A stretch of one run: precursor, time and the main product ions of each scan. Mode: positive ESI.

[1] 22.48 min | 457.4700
Ion m/z	I
91.005	78.3
144.978	93.9
177.971	76.9
263.069	91.8
316.960	100.0
352.130	87.7

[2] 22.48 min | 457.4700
Ion m/z	I
228.168	61.2
229.202	100.0
230.176	58.2
439.370	10.0

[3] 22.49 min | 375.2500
Ion m/z	I
263.050	10.8
319.113	46.7
375.255	100.0

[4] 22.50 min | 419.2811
Ion m/z	I
102.093	1.2
120.103	0.6
232.230	4.7
293.139	1.4
419.281	100.0

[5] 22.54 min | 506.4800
Ion m/z	I
278.202	7.4
279.239	14.3
393.225	29.0
461.160	41.4
475.063	14.8
489.218	100.0

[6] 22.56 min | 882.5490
Ion m/z	I
237.064	12.3
508.380	8.6
531.291	9.1
605.264	13.7
610.356	12.1
632.332	9.1
653.445	9.3
654.467	12.9
655.403	100.0
746.428	8.9
769.290	8.7
822.538	21.7
826.633	10.0
838.043	17.4
854.145	15.2
864.543	43.0
865.550	40.4
874.377	8.7

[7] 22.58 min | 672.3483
Ion m/z	I
395.248	11.7
444.345	14.3
445.199	60.6
523.346	9.8
558.724	10.0
577.005	38.0
600.739	17.2
612.283	11.1
615.537	12.9
616.292	41.5
627.394	14.7
636.457	22.8
637.405	47.8
640.657	14.2
644.045	16.9
653.561	10.1
654.436	83.8
655.445	100.0

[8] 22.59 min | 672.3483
Ion m/z	I
395.147	9.6
444.339	16.2
445.262	54.1
533.650	24.9
555.504	8.5
558.510	7.5
574.447	7.6
577.235	25.1
607.239	8.2
615.345	10.3
616.293	26.5
626.514	7.8
637.477	34.1
640.747	8.5
653.859	11.0
654.721	56.6
655.588	100.0
656.371	9.4

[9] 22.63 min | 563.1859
Ion m/z	I
127.017	14.1
147.118	15.8
159.082	15.1
211.002	91.2
215.145	46.3
223.054	79.9
229.013	20.5
271.209	61.0
279.117	90.1
297.128	27.9
335.181	25.2
343.002	16.0
375.028	22.1
377.095	33.3
433.158	29.4
475.096	24.7
507.124	55.1
563.186	100.0

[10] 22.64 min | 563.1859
Ion m/z	I
241.142	8.1
271.148	10.5
279.068	5.4
297.023	4.3
335.150	19.3
353.181	10.6
451.125	4.3
507.096	100.0

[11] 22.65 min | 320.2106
Ion m/z	I
182.917	5.0
219.244	6.5
223.037	6.9
247.289	4.4
263.138	32.4
264.004	100.0
278.276	6.4
285.295	14.7
288.205	6.6
292.201	4.6
302.291	20.8
303.219	83.6
312.933	4.6

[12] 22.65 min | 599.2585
Ion m/z	I
175.017	13.8
181.028	19.8
227.049	16.5
231.080	5.6
239.049	4.1
257.060	8.5
283.112	19.3
313.123	100.0
331.134	4.5
369.186	23.0
487.132	20.6
543.197	60.0
599.259	8.0

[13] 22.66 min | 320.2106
Ion m/z	I
147.041	4.1
174.945	4.2
223.052	8.4
241.299	5.6
250.228	5.6
257.295	6.6
263.097	51.8
264.063	100.0
264.704	5.0
275.067	6.3
285.226	15.2
288.188	10.3
302.316	23.6
303.270	58.9
303.884	4.1
311.810	6.2

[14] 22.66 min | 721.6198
Ion m/z	I
267.166	10.9
285.177	30.0
303.188	4.9
494.393	100.0

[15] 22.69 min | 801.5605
Ion m/z	I
219.176	100.0
525.251	13.7
543.260	67.1
561.271	31.8

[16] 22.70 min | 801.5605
Ion m/z	I
203.137	6.5
219.076	100.0
525.256	36.4
728.512	8.0
784.298	32.2

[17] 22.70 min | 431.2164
Ion m/z	I
95.027	9.7
140.988	3.4
149.038	1.2
161.074	9.8
161.098	1.8
225.047	28.0
225.070	12.2
281.133	2.6
319.113	2.4
337.196	5.4
375.177	3.8
431.216	100.0

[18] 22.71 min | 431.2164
Ion m/z	I
140.919	4.4
161.028	7.4
224.979	100.0
281.089	6.3
337.152	18.3
375.111	73.0
413.167	8.0
431.216	54.5

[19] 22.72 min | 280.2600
Ion m/z	I
244.215	4.8
245.195	40.2
262.241	14.6
263.224	100.0

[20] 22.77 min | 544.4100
Ion m/z	I
285.177	3.0
316.198	40.6
317.135	3.5
334.209	11.3
544.410	100.0

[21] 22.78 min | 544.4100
Ion m/z	I
316.194	100.0
317.154	11.9
488.198	7.4

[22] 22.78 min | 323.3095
Ion m/z	I
93.071	4.9
95.086	14.4
109.102	14.2
123.118	13.3
137.134	7.6
154.125	11.2
163.153	4.2
171.151	9.7
181.946	5.2
228.234	4.6
263.238	4.3
280.127	5.0
282.142	61.5
300.152	100.0
301.925	4.1
305.252	9.1
305.289	7.8
318.164	17.6

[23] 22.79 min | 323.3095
Ion m/z	I
263.250	4.3
269.176	20.0
278.300	14.3
282.120	100.0
287.327	10.2
291.295	4.2
305.257	67.2
306.305	4.9

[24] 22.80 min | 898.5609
Ion m/z	I
565.301	8.1
601.526	6.8
621.377	100.0
671.364	4.3
854.518	4.8
868.619	6.6
880.491	11.2
881.387	14.5
882.012	9.0

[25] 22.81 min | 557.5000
Ion m/z	I
313.191	12.4
329.232	33.7
330.123	18.3
371.325	48.7
372.240	46.0
415.296	15.4
416.352	100.0
497.397	12.6
499.319	9.5
501.401	16.8
513.556	6.8
516.330	10.3
521.499	7.3
522.550	12.3
525.326	17.1
539.477	57.4
540.497	71.5
548.776	11.5

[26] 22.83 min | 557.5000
Ion m/z	I
329.089	20.1
330.065	17.9
371.226	35.5
372.284	38.5
415.333	10.9
416.313	100.0
485.489	11.4
497.426	6.3
499.337	9.1
501.343	6.9
512.381	5.1
515.431	5.6
516.413	8.1
522.651	10.7
525.430	5.8
539.406	31.9
540.421	67.7
548.391	5.5

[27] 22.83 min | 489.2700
Ion m/z	I
210.112	100.0
302.248	5.8
376.180	6.8
377.182	11.6
431.216	16.1

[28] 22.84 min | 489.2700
Ion m/z	I
210.023	36.1
302.151	4.4
376.149	7.3
377.195	16.3
431.197	57.8
432.237	20.1
433.215	100.0
456.957	5.3
471.324	15.8
472.309	11.0

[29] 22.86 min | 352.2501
Ion m/z	I
81.008	4.1
164.090	12.3
165.063	55.0
166.031	10.8
192.057	6.6
193.071	40.4
194.055	100.0
210.109	46.4
306.259	76.2
334.321	9.5
335.292	9.9
350.243	17.2

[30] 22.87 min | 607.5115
Ion m/z	I
272.240	22.8
280.163	18.6
330.219	16.6
335.194	34.5
336.260	40.2
337.217	16.7
379.192	20.6
380.102	19.7
495.266	33.9
549.370	16.6
550.381	24.6
551.275	100.0
562.357	24.1
563.211	89.9
576.502	15.4
589.481	64.3
590.436	41.9
597.994	14.6

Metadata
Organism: Mus musculus
Mass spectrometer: LTQ Orbitrap Velos
Preparation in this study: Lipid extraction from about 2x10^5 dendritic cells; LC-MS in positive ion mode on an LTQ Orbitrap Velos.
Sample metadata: time: 4 h; material: dendritic cells; method: lipidomics, positive mode, LTQ Orbitrap Velos; treatment: West Nile virus wild type (WNV-NY)
Project: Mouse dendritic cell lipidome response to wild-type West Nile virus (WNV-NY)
